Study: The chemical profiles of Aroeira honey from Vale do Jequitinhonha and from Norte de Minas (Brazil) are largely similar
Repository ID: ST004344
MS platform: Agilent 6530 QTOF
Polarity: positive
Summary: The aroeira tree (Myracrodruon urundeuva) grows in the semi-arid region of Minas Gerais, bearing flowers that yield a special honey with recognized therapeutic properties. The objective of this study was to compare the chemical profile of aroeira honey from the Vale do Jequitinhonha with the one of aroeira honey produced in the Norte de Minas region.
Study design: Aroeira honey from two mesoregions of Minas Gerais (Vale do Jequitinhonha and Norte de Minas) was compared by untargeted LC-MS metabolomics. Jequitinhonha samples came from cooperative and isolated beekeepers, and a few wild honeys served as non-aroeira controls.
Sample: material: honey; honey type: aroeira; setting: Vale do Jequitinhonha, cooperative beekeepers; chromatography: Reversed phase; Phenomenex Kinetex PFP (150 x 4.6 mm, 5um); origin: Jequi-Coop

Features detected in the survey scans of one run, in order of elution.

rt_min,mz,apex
2.41,289.057,2.7e3
2.41,433.019,2.4e3
2.41,361.085,2.4e3
2.41,326.085,2.3e3
2.41,124.991,2.2e3
2.41,305.073,2.1e3
2.41,264.077,2.1e3
2.41,140.986,1.9e3
2.41,172.061,1.6e3
2.41,821.158,1.6e3
2.41,349.071,1.6e3
2.41,567.102,1.3e3
2.41,174.044,1.1e3
2.42,776.233,4.1e3
2.42,542.152,3.6e3
2.42,295.115,3.5e3
2.42,695.207,3.1e3
2.42,703.197,2.1e3
2.42,773.108,1.7e3
2.42,396.152,1.6e3
2.42,611.055,1.4e3
2.42,785.230,1.4e3
2.43,270.065,3.1e3
2.43,152.023,3.1e3
2.43,186.077,2.6e3
2.43,294.118,2.3e3
2.43,140.023,2.0e3
2.43,114.056,1.9e3
2.43,865.250,1.4e3
2.43,137.019,1.2e3
2.43,301.123,1.1e3
2.44,201.050,3.8e3
2.44,132.066,3.0e3
2.44,857.259,2.2e3
2.44,126.056,1.9e3
2.44,295.015,1.6e3
2.44,938.286,1.6e3
2.44,430.157,1.5e3
2.44,457.167,1.2e3
2.44,160.020,1.0e3
2.45,205.061,4.1e3
2.45,192.045,3.6e3
2.45,221.033,2.8e3
2.45,173.028,1.7e3
2.45,1019.309,1.6e3
2.45,768.239,1.3e3
2.45,648.237,1.3e3
2.45,283.069,1.2e3
2.46,255.097,3.5e3
2.46,161.065,2.7e3
2.46,112.076,2.7e3
2.46,102.091,2.2e3
2.46,243.018,1.2e3
2.46,530.163,9.6e2
2.46,929.781,9.5e2
2.46,263.062,4.3e3
2.46,282.076,3.8e3
2.46,182.997,3.6e3
2.46,487.170,2.3e3
2.46,278.090,2.0e3
2.46,434.620,1.8e3
2.46,213.082,1.7e3
2.46,158.082,1.4e3
2.46,425.112,1.3e3
2.46,273.578,1.0e3
2.47,155.026,3.9e3
2.47,129.052,3.4e3
2.47,368.115,3.4e3
2.47,146.023,3.0e3
2.47,515.147,2.9e3
2.47,133.063,2.5e3
2.47,113.023,2.1e3
2.47,103.040,2.0e3
2.47,152.986,1.9e3
2.47,365.059,1.7e3
2.47,131.019,1.6e3
2.47,379.033,1.6e3
2.47,245.114,1.4e3
2.47,101.008,1.4e3
2.47,677.197,1.4e3
2.47,217.052,1.4e3
2.47,920.287,1.2e3
2.47,111.009,1.1e3
2.47,142.050,1.1e3
2.48,361.154,3.7e3
2.48,311.074,3.2e3
2.48,489.101,3.0e3
2.48,121.029,3.0e3
2.48,208.063,2.6e3
2.48,121.063,2.5e3
2.48,238.071,2.4e3
2.48,307.014,2.2e3
2.48,175.039,2.1e3
2.48,125.061,1.9e3
2.48,345.103,1.7e3
2.48,636.183,1.6e3
2.48,516.161,1.6e3
2.48,344.088,1.6e3
2.48,630.225,1.5e3
2.48,105.070,1.4e3
2.48,775.253,1.4e3
2.48,100.048,1.2e3
2.48,212.067,1.1e3
2.48,159.045,1.0e3
2.49,195.066,4.1e3
2.49,256.082,4.1e3
2.49,272.567,3.9e3
2.49,567.193,3.8e3
2.49,107.050,3.6e3
2.49,161.061,3.3e3
2.49,137.023,3.3e3
2.49,119.049,3.1e3
2.49,101.024,2.9e3
2.49,113.072,2.6e3
2.49,351.107,2.1e3
2.49,141.054,2.1e3
2.49,159.076,1.9e3
2.49,565.178,1.7e3
2.49,405.140,1.7e3
2.49,261.097,1.5e3
2.49,333.092,1.4e3
2.49,226.076,1.4e3
2.49,455.118,1.3e3
2.49,157.050,1.2e3
2.49,759.246,1.1e3
2.49,617.171,1.1e3
2.50,291.040,3.5e3
2.50,243.086,2.7e3
2.50,729.245,2.6e3
2.50,179.071,2.6e3
2.50,613.198,2.4e3
2.50,1063.333,2.0e3
2.50,167.031,1.8e3
2.50,226.081,1.5e3
2.50,891.297,1.5e3
2.50,463.070,1.2e3
2.50,480.180,1.1e3
2.51,541.152,3.7e3
2.51,901.284,3.3e3
2.51,369.116,2.6e3
2.51,649.221,2.5e3
2.51,141.056,2.2e3
2.51,143.033,2.0e3
2.51,919.292,1.7e3
2.51,487.175,1.6e3
2.51,138.058,1.4e3
2.51,197.045,1.4e3
2.51,469.167,1.3e3
2.51,179.034,1.2e3
2.51,973.322,1.0e3
2.51,414.161,9.7e2
2.51,559.166,2.9e3
2.51,117.055,2.2e3
2.51,187.062,2.2e3
2.52,144.066,3.9e3
2.52,110.033,3.8e3
2.52,653.190,2.0e3
2.52,797.232,1.6e3
2.52,721.220,1.5e3
2.52,100.076,1.5e3
2.53,276.108,4.2e3
2.53,1319.410,2.4e3
2.53,421.135,1.8e3
2.53,1011.298,1.2e3
2.53,828.299,1.1e3
2.53,1643.517,1.1e3
2.54,687.179,4.1e3
2.54,1157.359,3.7e3
2.54,709.206,2.5e3
2.54,296.134,2.2e3
2.54,453.173,1.5e3
2.54,308.133,1.4e3
2.54,1415.939,1.2e3
2.54,203.150,1.2e3
2.54,1481.466,1.2e3
2.54,815.246,1.0e3
2.54,254.113,1.0e3
2.55,338.155,1.8e3
2.55,361.078,1.6e3
2.55,1177.353,1.2e3
2.56,622.173,2.1e3
2.56,320.144,1.7e3
2.56,1172.355,1.4e3
2.56,384.084,1.1e3
2.56,256.131,1.0e3
2.57,929.280,2.3e3
2.57,622.167,2.2e3
2.57,856.239,1.1e3
2.57,1253.383,1.1e3
2.57,1082.328,9.7e2
2.57,374.166,4.2e3
2.57,381.142,3.7e3
2.57,522.203,3.2e3
2.57,277.001,3.1e3
2.57,337.112,2.9e3
2.57,848.255,2.7e3
2.57,264.077,2.3e3
2.57,435.636,2.1e3
2.57,210.076,2.0e3
2.57,355.108,1.9e3
